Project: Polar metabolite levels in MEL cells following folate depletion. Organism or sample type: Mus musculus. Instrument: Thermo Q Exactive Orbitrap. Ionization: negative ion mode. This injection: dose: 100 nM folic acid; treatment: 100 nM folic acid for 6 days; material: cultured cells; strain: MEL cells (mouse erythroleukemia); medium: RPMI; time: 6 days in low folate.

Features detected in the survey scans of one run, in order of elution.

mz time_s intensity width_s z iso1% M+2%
246.969 622 9.3e4 11 - - -
290.089 622 7.2e4 9 - - -
423.001 622 6.7e4 11 - - -
156.944 622 6.6e4 35 - - -
304.039 622 5.3e4 11 - - -
166.055 625 3.0e5 302 - - -
116.960 625 2.0e5 410 - - -
135.971 625 2.0e5 67 - - -
116.983 625 1.5e5 53 - - -
289.021 625 1.1e5 21 - - -
432.560 625 1.0e5 14 - - -
280.021 625 7.9e4 11 - - -
127.052 625 5.5e4 9 - - -
127.999 627 3.0e5 53 - - -
260.089 627 2.5e5 16 - - -
363.099 627 2.3e5 18 - - -
171.042 627 2.0e5 14 - - -
382.552 627 1.7e5 16 - - -
399.048 627 1.5e5 9 - - -
281.249 627 1.4e5 200 - - -
471.027 627 1.4e5 37 - - -
125.900 627 1.3e5 28 - - -
409.009 627 1.2e5 32 - - -
242.079 627 1.1e5 11 - - -
96.985 627 9.8e4 16 - - -
389.035 627 8.2e4 25 - - -
866.131 627 7.8e4 11 - - -
189.052 627 5.2e4 14 - - -
258.922 627 5.0e4 9 - - -
172.026 627 5.0e4 14 - - -
96.978 629 2.8e5 51 - - -
511.964 629 1.1e5 13 1 21 -
489.995 629 1.1e5 16 - - -
129.024 629 9.4e4 16 - - -
211.035 629 9.0e4 23 - - -
370.061 629 7.0e4 21 - - -
172.971 629 6.2e4 18 - - -
190.949 629 5.7e4 21 - - -
173.958 629 5.6e4 14 - - -
185.082 629 5.3e4 23 - - -
341.074 629 5.2e4 14 - - -
119.035 631 3.7e5 59 - - -
229.084 631 3.1e5 16 - - -
227.202 631 1.3e5 269 - - -
295.071 631 9.6e4 14 - - -
169.099 631 7.7e4 37 - - -
122.025 631 7.2e4 46 - - -
137.025 631 5.1e4 9 - - -
407.046 631 5.0e4 9 - - -
131.072 631 3.9e4 9 - - -
239.017 634 2.2e5 14 - - -
321.047 634 1.9e5 14 - - -
247.031 634 1.8e5 14 - - -
405.030 634 1.8e5 14 - - -
293.014 634 9.3e4 14 - - -
140.966 634 7.8e4 25 - - -
219.035 634 7.1e4 14 - - -
113.000 634 6.5e4 21 - - -
366.069 634 6.4e4 28 - - -
441.051 634 5.6e4 14 - - -
355.053 634 4.9e4 9 - - -
147.078 634 4.7e4 18 - - -
95.980 636 4.3e5 157 - - -
294.994 636 3.1e5 28 - - -
140.012 636 3.0e5 14 - - -
142.999 636 2.7e5 28 - - -
130.999 636 2.4e5 21 - - -
423.041 636 2.0e5 14 - - -
112.012 636 1.7e5 25 - - -
390.983 636 1.5e5 21 - - -
200.021 636 1.3e5 30 - - -
343.030 636 1.2e5 14 - - -
487.022 636 1.2e5 14 - - -
208.047 636 1.2e5 23 - - -
380.048 636 1.2e5 18 - - -
217.017 636 1.1e5 28 - - -
293.998 636 1.0e5 18 - - -
241.218 636 9.8e4 171 - - -
122.968 636 9.3e4 18 - - -
256.237 636 9.0e4 127 - - -
246.978 636 8.6e4 21 - - -
425.004 636 8.4e4 18 - - -
361.040 636 8.4e4 12 - - -
173.017 636 8.1e4 12 - - -
168.955 636 7.2e4 14 - - -
335.027 636 7.0e4 16 - - -
286.058 636 6.9e4 12 - - -
101.061 636 6.9e4 44 - - -
154.948 636 6.2e4 23 - - -
177.041 636 5.3e4 21 - - -
505.032 636 5.1e4 6 - - -
408.061 636 4.6e4 16 - - -
139.027 636 4.1e4 9 - - -
502.981 636 2.9e4 12 - - -
516.114 636 2.5e4 9 - - -
163.025 638 3.8e5 18 - - -
75.009 638 3.4e5 60 - - -
83.014 638 3.2e5 37 - - -
213.002 638 2.3e5 18 - - -
337.042 638 2.2e5 18 - - -
144.976 638 2.0e5 281 - - -
372.972 638 1.5e5 18 - - -
191.028 638 1.5e5 30 - - -
421.040 638 1.4e5 9 - - -
129.014 638 1.1e5 9 - - -
336.063 638 1.1e5 9 - - -
184.048 638 7.5e4 14 - - -
109.041 638 7.1e4 21 - - -
191.091 638 6.4e4 9 - - -
144.031 638 5.9e4 23 - - -
363.039 638 5.7e4 9 - - -
171.103 638 5.6e4 14 - - -
86.033 638 5.0e4 21 - - -
164.981 638 4.7e4 12 - - -
151.002 638 4.4e4 12 - - -
175.087 638 4.4e4 9 - - -
398.059 638 4.3e4 16 - - -
143.035 638 4.1e4 21 - - -
147.067 638 3.6e4 18 - - -
201.052 641 1.9e5 14 - - -
353.037 641 7.6e4 12 - - -
172.971 641 6.1e4 9 - - -
86.025 641 3.7e4 12 - - -
406.033 643 2.3e5 18 - - -
426.058 643 2.0e5 14 - - -
219.063 643 1.5e5 16 - - -
310.979 643 1.2e5 12 - - -
339.201 643 7.5e4 28 - - -
469.062 643 4.4e4 9 - - -
151.052 643 3.8e4 9 - - -
307.008 645 5.0e5 14 - - -
103.004 645 3.6e5 18 - - -
250.973 645 2.0e5 16 2 28 -
424.043 645 1.9e5 14 - - -
330.954 645 1.2e5 12 - - -
175.019 645 1.0e5 9 - - -
326.990 645 7.1e4 9 - - -
266.089 645 6.8e4 14 - - -
325.079 645 3.6e4 9 - - -
174.947 648 4.9e5 21 - - -
216.929 648 4.5e5 16 - - -
314.906 648 3.2e5 14 - - -
118.952 648 3.1e5 16 - - -
480.984 648 2.8e5 14 - - -
136.950 648 2.8e5 23 - - -
412.884 648 2.5e5 12 - - -
502.953 648 2.2e5 13 1 29 12
366.976 648 1.3e5 12 - - -
334.881 648 1.3e5 14 - - -
180.952 648 1.1e5 18 - - -
198.919 648 9.7e4 12 - - -
246.074 648 9.6e4 14 - - -
314.994 648 9.5e4 12 - - -
451.051 648 8.4e4 14 - - -
228.063 648 7.0e4 9 - - -
245.007 648 6.9e4 12 - - -
125.036 648 6.7e4 25 - - -
412.871 648 6.6e4 9 - - -
435.056 648 6.0e4 21 - - -
248.979 648 5.9e4 9 - - -
434.866 648 5.8e4 12 - - -
280.036 648 5.4e4 14 - - -
232.903 648 5.3e4 9 - - -
134.926 648 5.1e4 9 - - -
336.328 648 4.4e4 12 - - -
377.017 648 3.5e4 9 - - -
512.824 649 6.1e4 9 - - -
133.009 650 3.5e5 7 - - -
292.924 650 2.8e5 12 - - -
273.002 650 2.4e5 16 - - -
254.914 650 2.3e5 14 - - -
98.974 650 1.7e5 18 - - -
136.963 650 1.4e5 21 - - -
254.698 650 1.2e5 14 - - -
232.925 650 1.1e5 28 - - -
404.055 650 1.1e5 12 - - -
216.917 650 8.2e4 12 - - -
261.039 650 8.1e4 12 - - -
401.018 650 6.2e4 14 - - -
236.903 650 6.1e4 14 - - -
158.945 650 6.0e4 14 - - -
378.983 650 5.6e4 16 - - -
127.898 650 5.5e4 44 - - -
206.031 650 5.4e4 14 - - -
127.052 650 4.1e4 16 - - -
138.948 650 3.5e4 9 - - -
221.061 652 4.8e5 14 - - -
350.042 652 2.8e5 14 - - -
423.024 652 1.7e5 16 - - -
319.038 652 1.1e5 14 - - -
238.977 652 1.0e5 12 - - -
403.557 652 9.3e4 12 - - -
629.139 652 9.1e4 9 - - -
160.950 652 7.7e4 39 - - -
199.171 652 7.3e4 55 - - -
122.968 652 6.8e4 14 - - -
166.023 652 6.7e4 21 - - -
294.985 652 6.1e4 14 - - -
131.072 652 4.9e4 9 - - -
417.093 652 4.3e4 9 - - -
